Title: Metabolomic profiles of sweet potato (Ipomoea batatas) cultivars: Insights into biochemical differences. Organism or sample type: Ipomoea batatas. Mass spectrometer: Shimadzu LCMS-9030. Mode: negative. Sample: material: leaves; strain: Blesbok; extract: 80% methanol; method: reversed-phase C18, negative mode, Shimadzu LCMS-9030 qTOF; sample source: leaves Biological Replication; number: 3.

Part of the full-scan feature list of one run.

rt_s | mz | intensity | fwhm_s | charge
254 | 507.2441 | 1.0e3 | 4 | -
254 | 623.3291 | 9.2e2 | 6 | -
254 | 667.2844 | 2.8e3 | 7 | 1
254 | 291.0914 | 1.8e3 | 4 | -
254 | 595.2766 | 1.6e3 | 9 | -
254 | 623.2401 | 1.3e3 | 7 | -
254 | 421.2077 | 1.3e3 | 6 | -
254 | 547.2205 | 1.2e3 | 10 | -
254 | 685.2492 | 1.2e3 | 6 | -
254 | 570.2276 | 1.0e3 | 4 | -
254 | 501.2352 | 2.1e3 | 8 | 1
254 | 769.2417 | 2.0e3 | 10 | 1
254 | 673.2522 | 1.8e3 | 6 | -
254 | 659.2368 | 1.3e3 | 4 | -
254 | 596.2852 | 1.2e3 | 1 | -
254 | 738.2187 | 1.2e3 | 5 | -
254 | 523.2218 | 1.1e3 | 10 | -
255 | 739.2301 | 3.7e3 | 10 | -
255 | 617.2250 | 3.3e3 | 11 | 1
255 | 589.2418 | 1.3e3 | 3 | -
255 | 701.2796 | 1.7e3 | 5 | 1
255 | 595.2041 | 1.5e3 | 5 | -
255 | 622.2860 | 1.5e3 | 5 | -
255 | 639.2677 | 1.1e3 | 6 | -
255 | 727.2527 | 9.8e2 | 4 | -
255 | 569.2249 | 2.2e3 | 8 | -
255 | 533.2400 | 1.9e3 | 8 | -
255 | 641.2270 | 1.1e3 | 2 | -
255 | 521.2054 | 9.8e2 | 3 | -
255 | 468.1428 | 1.4e3 | 4 | -
255 | 565.1947 | 1.1e3 | 6 | -
256 | 659.2462 | 1.9e3 | 2 | -
256 | 511.2559 | 1.2e3 | 6 | -
256 | 455.1603 | 3.7e3 | 5 | 1
256 | 576.2507 | 2.3e3 | 12 | -
256 | 557.2617 | 9.2e2 | 6 | -
256 | 549.3283 | 1.1e3 | 6 | -
256 | 561.2844 | 1.1e3 | 5 | -
256 | 775.2851 | 1.0e3 | 7 | -
256 | 605.2217 | 9.7e2 | 3 | -
256 | 645.2543 | 9.2e2 | 2 | -
256 | 611.1784 | 2.9e3 | 10 | -
256 | 805.3319 | 1.9e3 | 5 | -
256 | 393.1230 | 1.0e3 | 6 | -
256 | 469.1435 | 1.0e3 | 2 | -
256 | 299.0565 | 3.1e3 | 5 | -
256 | 895.1426 | 2.7e3 | 4 | 1
256 | 298.9877 | 1.7e3 | 4 | -
256 | 613.2456 | 9.9e2 | 5 | -
256 | 959.2316 | 9.6e2 | 5 | -
256 | 610.3174 | 9.5e2 | 7 | -
257 | 457.1764 | 1.9e3 | 6 | -
257 | 494.2139 | 1.4e3 | 5 | -
257 | 595.1451 | 1.2e3 | 5 | -
257 | 999.2619 | 9.7e2 | 2 | -
257 | 381.1232 | 9.5e2 | 6 | -
257 | 620.2445 | 3.0e3 | 10 | -
257 | 617.2634 | 2.0e3 | 5 | 1
257 | 953.1840 | 1.4e3 | 4 | 1
257 | 599.2838 | 1.2e3 | 5 | -
257 | 545.2975 | 1.2e3 | 6 | -
257 | 447.0008 | 3.1e3 | 5 | -
257 | 469.1754 | 2.8e3 | 6 | 1
257 | 751.2316 | 2.1e3 | 5 | 1
257 | 775.2294 | 1.9e3 | 6 | -
257 | 590.1976 | 1.3e3 | 4 | -
257 | 400.9957 | 1.2e3 | 5 | -
257 | 757.2460 | 9.4e2 | 4 | -
257 | 783.2575 | 2.7e3 | 7 | 1
257 | 591.2084 | 1.3e3 | 8 | -
257 | 806.3341 | 9.3e2 | 5 | -
257 | 601.2852 | 9.3e2 | 6 | -
258 | 597.2204 | 1.6e3 | 8 | -
258 | 589.1938 | 3.3e3 | 5 | -
258 | 523.1861 | 1.1e3 | 6 | -
258 | 949.8321 | 9.6e2 | 4 | -
258 | 641.3402 | 1.1e3 | 2 | 2
258 | 507.2381 | 9.9e2 | 2 | -
258 | 615.2473 | 9.3e2 | 7 | -
259 | 770.3048 | 2.8e3 | 5 | 1
259 | 305.0628 | 2.6e3 | 4 | -
259 | 622.2161 | 1.8e3 | 5 | -
259 | 447.2238 | 1.6e3 | 9 | -
259 | 621.2527 | 1.5e3 | 11 | -
259 | 641.2295 | 1.1e3 | 5 | -
259 | 657.2586 | 1.1e3 | 9 | -
259 | 351.0491 | 1.1e3 | 5 | -
259 | 547.3132 | 2.1e3 | 7 | 1
259 | 545.2034 | 1.7e3 | 5 | -
259 | 659.2711 | 1.5e3 | 5 | -
259 | 281.1064 | 9.9e2 | 7 | -
259 | 411.0233 | 9.2e2 | 5 | -
259 | 721.2215 | 9.1e2 | 1 | -
259 | 317.1431 | 3.5e3 | 5 | -
259 | 583.2125 | 1.1e3 | 1 | -
259 | 495.2378 | 1.0e3 | 2 | -
259 | 711.3607 | 3.0e3 | 5 | 1
259 | 379.1228 | 2.1e3 | 2 | -
259 | 648.2208 | 1.1e3 | 7 | -
259 | 515.2186 | 1.0e3 | 5 | -
